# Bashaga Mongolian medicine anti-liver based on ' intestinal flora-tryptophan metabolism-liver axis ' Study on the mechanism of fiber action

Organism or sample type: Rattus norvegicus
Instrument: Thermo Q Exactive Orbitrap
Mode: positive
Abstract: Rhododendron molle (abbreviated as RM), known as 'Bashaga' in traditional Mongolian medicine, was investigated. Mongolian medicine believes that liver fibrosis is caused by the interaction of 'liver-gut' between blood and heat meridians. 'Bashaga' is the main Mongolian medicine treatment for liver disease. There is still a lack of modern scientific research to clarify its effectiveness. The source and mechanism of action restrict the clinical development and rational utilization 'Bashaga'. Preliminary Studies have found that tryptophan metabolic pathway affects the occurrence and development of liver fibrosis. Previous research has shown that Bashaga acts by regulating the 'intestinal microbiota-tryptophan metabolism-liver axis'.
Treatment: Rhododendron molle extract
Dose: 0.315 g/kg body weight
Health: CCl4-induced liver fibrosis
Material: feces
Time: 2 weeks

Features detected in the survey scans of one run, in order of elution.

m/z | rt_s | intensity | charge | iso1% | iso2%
176.9594 | 4 | 1.4e6 | - | - | -
114.9644 | 4 | 1.3e6 | - | - | -
149.9404 | 4 | 8.2e5 | - | - | -
154.9670 | 4 | 8.1e5 | - | - | -
199.9754 | 4 | 6.8e5 | - | - | -
241.8838 | 4 | 6.5e5 | - | - | -
172.9565 | 4 | 4.8e5 | - | - | -
253.8805 | 4 | 4.5e5 | - | - | -
270.3155 | 4 | 2.7e5 | - | - | -
111.9687 | 26 | 1.4e6 | - | - | -
178.9907 | 26 | 5.5e5 | - | - | -
139.9822 | 35 | 4.4e5 | - | - | -
427.3570 | 54 | 5.5e5 | 1 | 32 | -
141.9542 | 56 | 2.4e5 | - | - | -
141.9529 | 61 | 4.1e5 | - | - | -
125.9613 | 61 | 3.4e5 | - | - | -
143.9591 | 63 | 1.6e6 | - | - | -
221.9308 | 67 | 1.5e6 | - | - | -
129.1388 | 67 | 1.1e6 | - | - | -
145.0094 | 67 | 1.0e6 | - | - | -
244.9467 | 67 | 9.9e5 | - | - | -
112.1125 | 67 | 9.8e5 | - | - | -
251.9512 | 67 | 7.7e5 | - | - | -
227.9442 | 67 | 5.0e5 | - | - | -
259.9904 | 67 | 4.3e5 | - | - | -
248.9542 | 67 | 3.4e5 | - | - | -
304.8526 | 67 | 3.4e5 | - | - | -
237.9081 | 67 | 2.3e5 | - | - | -
169.0459 | 69 | 2.1e6 | - | - | -
248.9005 | 69 | 1.9e6 | - | - | -
268.9476 | 69 | 1.6e6 | - | - | -
265.0154 | 69 | 1.5e6 | - | - | -
141.0509 | 69 | 1.3e6 | - | - | -
230.8898 | 69 | 1.3e6 | - | - | -
318.9082 | 69 | 1.1e6 | - | - | -
214.9176 | 69 | 1.1e6 | - | - | -
128.0155 | 69 | 9.7e5 | - | - | -
214.9122 | 69 | 8.9e5 | - | - | -
240.9527 | 69 | 8.7e5 | - | - | -
204.9282 | 69 | 8.3e5 | - | - | -
330.9309 | 69 | 7.4e5 | - | - | -
272.9028 | 69 | 7.4e5 | 1 | 15 | -
124.0413 | 69 | 7.3e5 | - | - | -
284.9253 | 69 | 7.2e5 | - | - | -
261.0053 | 69 | 6.4e5 | - | - | -
249.9256 | 69 | 6.3e5 | - | - | -
348.9416 | 69 | 6.3e5 | - | - | -
270.9453 | 69 | 5.5e5 | - | - | -
386.8826 | 69 | 4.0e5 | - | - | -
238.1550 | 69 | 3.6e5 | - | - | -
248.9380 | 69 | 3.5e5 | - | - | -
240.9170 | 69 | 3.0e5 | - | - | -
108.9616 | 69 | 3.0e5 | - | - | -
160.0455 | 69 | 3.0e5 | - | - | -
432.8893 | 69 | 2.8e5 | - | - | -
387.8838 | 69 | 2.7e5 | - | - | -
110.0031 | 69 | 2.4e5 | - | - | -
147.0306 | 71 | 2.5e6 | 1 | 8 | 47
101.0256 | 71 | 2.5e6 | - | - | -
182.9623 | 71 | 2.4e6 | 1 | 16 | -
190.9887 | 71 | 2.3e6 | 1 | 18 | 25
239.9665 | 71 | 2.0e6 | - | - | -
257.9771 | 71 | 2.0e6 | - | - | -
400.9387 | 71 | 1.8e6 | - | - | -
156.0142 | 71 | 1.8e6 | - | - | -
123.0141 | 71 | 1.6e6 | - | - | -
142.0350 | 71 | 1.5e6 | - | - | -
222.9786 | 71 | 1.5e6 | - | - | -
258.9897 | 71 | 1.4e6 | - | - | -
235.9736 | 71 | 1.4e6 | - | - | -
263.0098 | 71 | 1.3e6 | - | - | -
114.9879 | 71 | 1.2e6 | - | - | -
258.9635 | 71 | 1.1e6 | - | - | -
147.0251 | 71 | 9.4e5 | - | - | -
401.9399 | 71 | 9.0e5 | - | - | -
402.9360 | 71 | 8.8e5 | - | - | -
304.9688 | 71 | 8.8e5 | 1 | 33 | -
230.9276 | 71 | 8.4e5 | - | - | -
120.9811 | 71 | 7.7e5 | - | - | -
416.9161 | 71 | 7.7e5 | - | - | -
269.9487 | 71 | 7.6e5 | - | - | -
302.9359 | 71 | 7.5e5 | - | - | -
300.8976 | 71 | 6.7e5 | - | - | -
233.9406 | 71 | 6.4e5 | - | - | -
398.9061 | 71 | 6.3e5 | - | - | -
162.9939 | 71 | 6.1e5 | - | - | -
174.0249 | 71 | 5.9e5 | - | - | -
403.9375 | 71 | 5.8e5 | - | - | -
149.9528 | 71 | 5.5e5 | - | - | -
214.0046 | 71 | 5.4e5 | - | - | -
245.9947 | 71 | 5.2e5 | - | - | -
260.9873 | 71 | 4.9e5 | - | - | -
167.0129 | 71 | 4.8e5 | - | - | -
260.0102 | 71 | 4.8e5 | - | - | -
246.9785 | 71 | 4.6e5 | - | - | -
253.9434 | 71 | 4.5e5 | - | - | -
228.6136 | 71 | 4.3e5 | - | - | -
319.9089 | 71 | 4.2e5 | - | - | -
332.9638 | 71 | 4.0e5 | - | - | -
296.9655 | 71 | 4.0e5 | - | - | -
124.0149 | 71 | 3.8e5 | - | - | -
171.0434 | 71 | 3.7e5 | - | - | -
242.9508 | 71 | 3.6e5 | - | - | -
146.9965 | 71 | 3.5e5 | - | - | -
222.9386 | 71 | 3.5e5 | - | - | -
204.9680 | 71 | 3.4e5 | - | - | -
317.9005 | 71 | 3.4e5 | - | - | -
290.9137 | 71 | 3.3e5 | - | - | -
158.0120 | 71 | 3.3e5 | - | - | -
156.0506 | 71 | 3.2e5 | - | - | -
271.9163 | 71 | 3.2e5 | - | - | -
362.8805 | 71 | 3.0e5 | - | - | -
334.8859 | 71 | 2.7e5 | - | - | -
215.1504 | 73 | 2.6e5 | - | - | -
151.0273 | 73 | 2.1e5 | - | - | -
215.0878 | 75 | 1.1e6 | - | - | -
301.1411 | 75 | 5.1e5 | - | - | -
333.0227 | 75 | 3.1e5 | - | - | -
161.1286 | 75 | 2.8e5 | - | - | -
122.9248 | 78 | 1.8e6 | - | - | -
239.1502 | 78 | 1.3e6 | - | - | -
191.0768 | 78 | 4.6e5 | - | - | -
272.9428 | 78 | 3.7e5 | - | - | -
247.0376 | 78 | 2.7e5 | - | - | -
290.2074 | 78 | 2.6e5 | - | - | -
334.9128 | 78 | 2.5e5 | - | - | -
269.0195 | 78 | 1.9e5 | - | - | -
188.1759 | 80 | 2.4e6 | 1 | 9 | -
309.1656 | 80 | 1.2e6 | 1 | 17 | -
156.0769 | 80 | 9.7e5 | - | - | -
241.1659 | 80 | 8.2e5 | - | - | -
139.9148 | 80 | 8.0e5 | - | - | -
170.0926 | 80 | 5.4e5 | - | - | -
169.0948 | 80 | 3.9e5 | - | - | -
175.1443 | 80 | 2.9e5 | - | - | -
156.1497 | 80 | 2.6e5 | - | - | -
110.0717 | 80 | 2.1e5 | - | - | -
167.1180 | 80 | 2.0e5 | - | - | -
293.1010 | 80 | 1.9e5 | - | - | -
175.1191 | 82 | 1.8e6 | - | - | -
182.0926 | 82 | 1.7e6 | - | - | -
187.1443 | 82 | 1.6e6 | - | - | -
392.1663 | 82 | 1.1e6 | 1 | 17 | -
123.5946 | 82 | 4.1e5 | - | - | -
293.1706 | 82 | 3.9e5 | - | - | -
210.1239 | 82 | 3.7e5 | - | - | -
272.1968 | 82 | 3.0e5 | - | - | -
319.1504 | 82 | 2.8e5 | - | - | -
259.0692 | 82 | 2.6e5 | - | - | -
288.1190 | 82 | 2.5e5 | - | - | -
342.1401 | 82 | 2.4e5 | - | - | -
261.1557 | 82 | 2.3e5 | - | - | -
274.1398 | 82 | 2.2e5 | - | - | -
203.1392 | 82 | 2.1e5 | - | - | -
106.0504 | 84 | 7.1e5 | - | - | -
280.1294 | 84 | 3.9e5 | - | - | -
229.1547 | 84 | 2.4e5 | - | - | -
277.1270 | 84 | 2.3e5 | - | - | -
232.1082 | 84 | 2.0e5 | - | - | -
244.1292 | 84 | 1.9e5 | - | - | -
164.1283 | 86 | 2.7e6 | - | - | -
134.0450 | 86 | 1.8e6 | - | - | -
262.0493 | 86 | 1.6e6 | - | - | -
291.1550 | 86 | 1.6e6 | 1 | 14 | -
246.1813 | 86 | 1.5e6 | 1 | 12 | -
205.1548 | 86 | 1.2e6 | - | - | -
193.1185 | 86 | 1.1e6 | - | - | -
126.0222 | 86 | 6.2e5 | - | - | -
189.9798 | 86 | 5.7e5 | - | - | -
147.0766 | 86 | 5.3e5 | - | - | -
357.1326 | 86 | 5.1e5 | - | - | -
210.0432 | 86 | 4.9e5 | - | - | -
166.1076 | 86 | 4.3e5 | - | - | -
124.0430 | 86 | 3.4e5 | - | - | -
315.1551 | 86 | 3.3e5 | - | - | -
116.0346 | 86 | 3.0e5 | - | - | -
280.1658 | 86 | 2.8e5 | - | - | -
134.1177 | 86 | 2.7e5 | - | - | -
327.1221 | 86 | 2.5e5 | - | - | -
323.1020 | 86 | 2.5e5 | - | - | -
192.0870 | 86 | 2.1e5 | - | - | -
270.9667 | 88 | 2.7e6 | - | - | -
149.9405 | 88 | 2.5e6 | - | - | -
249.1268 | 88 | 1.8e6 | - | - | -
134.0602 | 88 | 1.4e6 | - | - | -
189.1348 | 88 | 1.4e6 | - | - | -
289.1507 | 88 | 1.3e6 | - | - | -
237.9564 | 88 | 1.3e6 | - | - | -
239.1391 | 88 | 1.0e6 | - | - | -
172.9566 | 88 | 9.8e5 | 1 | 20 | -
133.9270 | 88 | 9.7e5 | - | - | -
258.1099 | 88 | 8.9e5 | - | - | -
261.1809 | 88 | 8.5e5 | - | - | -
333.1656 | 88 | 8.4e5 | - | - | -
303.1552 | 88 | 8.4e5 | - | - | -
151.9376 | 88 | 7.4e5 | - | - | -
305.1246 | 88 | 7.0e5 | - | - | -
132.0658 | 88 | 6.9e5 | - | - | -
180.0868 | 88 | 5.9e5 | - | - | -
249.0456 | 88 | 5.7e5 | - | - | -
